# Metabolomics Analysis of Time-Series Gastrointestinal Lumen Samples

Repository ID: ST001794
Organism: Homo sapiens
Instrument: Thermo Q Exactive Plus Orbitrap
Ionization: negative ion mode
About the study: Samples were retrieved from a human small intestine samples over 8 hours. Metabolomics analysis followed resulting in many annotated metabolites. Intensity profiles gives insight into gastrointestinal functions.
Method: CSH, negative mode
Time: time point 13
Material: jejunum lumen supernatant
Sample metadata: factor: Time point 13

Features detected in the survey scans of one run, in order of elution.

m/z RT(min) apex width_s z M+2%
146.9644 6.55 1.2e5 4 - -
137.0259 6.57 1.3e5 3 - -
139.0055 6.58 3.6e5 4 - -
879.6517 6.58 9.6e4 1 - -
878.6477 6.58 9.3e4 4 - -
816.6549 6.59 1.5e5 5 - -
242.9845 6.59 9.7e4 8 - -
211.2265 6.59 2.4e5 2 - -
852.6319 6.59 1.5e5 4 - -
842.6704 6.59 9.7e4 3 - -
599.5274 6.60 3.5e5 5 1 38
602.5276 6.60 1.7e5 4 - -
137.0259 6.60 1.2e5 2 - -
876.6762 6.60 1.1e5 4 - -
143.0196 6.61 1.2e5 2 - -
529.4609 6.61 7.1e5 4 - -
387.0250 6.61 1.5e5 2 - -
374.8933 6.61 1.2e5 4 - -
623.5717 6.62 1.9e5 4 1 -
135.0342 6.62 2.3e5 6 - -
530.4646 6.64 3.2e5 4 - -
156.9419 6.64 1.6e5 4 - -
156.9958 6.64 9.4e4 4 - -
924.0240 6.65 2.6e5 5 2 -
316.1032 6.65 1.4e5 2 - -
140.9842 6.66 8.8e4 3 - -
799.6486 6.67 1.4e5 2 - -
300.9110 6.67 9.3e4 10 - -
291.0429 6.68 1.0e5 6 - -
861.6408 6.68 9.9e4 3 - -
322.8927 6.68 9.5e4 4 - -
212.0959 6.68 2.4e5 7 - -
423.4197 6.69 4.6e5 4 1 -
858.6657 6.69 3.0e5 3 - -
860.6354 6.69 1.0e5 2 - -
455.0122 6.69 9.6e4 3 - -
834.6217 6.70 3.9e5 6 1 45
798.6448 6.70 2.0e5 4 - -
213.0221 6.70 1.5e5 6 - -
196.0237 6.70 1.1e5 4 - -
714.5793 6.70 1.1e5 3 - -
286.1107 6.70 1.0e5 4 - -
336.9631 6.70 1.3e5 2 - -
214.0648 6.70 1.1e5 3 - -
276.9419 6.70 1.0e5 11 - -
859.6693 6.71 1.3e5 4 - -
140.9998 6.73 8.0e5 51 - -
215.0811 6.73 1.1e5 4 - -
212.9260 6.75 3.0e5 5 - -
211.2262 6.75 2.4e5 3 - -
212.1024 6.75 1.5e5 1 - -
404.8959 6.76 1.2e5 2 - -
852.9958 6.76 1.1e5 3 - -
455.0122 6.76 1.0e5 2 - -
139.0055 6.76 4.2e5 4 - -
226.0898 6.77 1.6e5 1 - -
765.6176 6.77 2.9e5 3 1 -
801.5944 6.77 2.1e5 3 1 45
441.2793 6.77 1.1e5 6 - -
264.0156 6.77 9.4e4 1 - -
212.0140 6.79 9.2e5 3 - -
212.0482 6.80 1.6e5 10 - -
212.1026 6.80 1.3e5 6 - -
344.9782 6.80 9.8e4 5 - -
396.9295 6.81 1.8e5 5 - -
440.9966 6.81 1.1e5 7 - -
291.0428 6.81 9.9e4 3 - -
139.0054 6.81 3.3e5 2 - -
135.0344 6.81 2.3e5 4 - -
383.1734 6.81 8.9e4 4 - -
211.2265 6.83 2.4e5 6 - -
529.6798 6.83 1.4e5 4 - -
508.3479 6.83 1.4e5 6 - -
298.1290 6.84 2.1e5 7 - -
304.2109 6.84 1.6e5 4 - -
214.0648 6.84 1.3e5 6 - -
481.3289 6.85 5.2e5 10 1 43
139.0054 6.85 3.9e5 3 - -
449.3112 6.85 3.7e5 6 1 -
311.1677 6.85 2.2e5 16 - -
529.6905 6.85 1.8e5 3 - -
507.3738 6.85 1.7e5 3 - -
619.4597 6.85 1.5e5 3 - -
334.1057 6.85 1.2e5 6 - -
214.0801 6.86 8.4e5 4 - -
491.3579 6.86 8.2e5 6 1 -
132.3651 6.86 5.9e5 4 - -
464.3287 6.86 4.3e5 6 - -
132.3683 6.86 2.9e5 4 - -
439.2823 6.86 2.5e5 6 - -
507.5128 6.86 2.3e5 4 - -
325.1833 6.86 2.3e5 4 - -
212.0994 6.86 2.0e5 9 - -
529.2427 6.86 2.0e5 4 - -
132.6160 6.86 1.8e5 3 - -
434.3373 6.86 1.7e5 2 - -
284.2667 6.86 1.6e5 4 - -
213.0218 6.86 1.5e5 3 - -
156.9795 6.86 1.3e5 3 - -
287.9933 6.86 1.2e5 2 - -
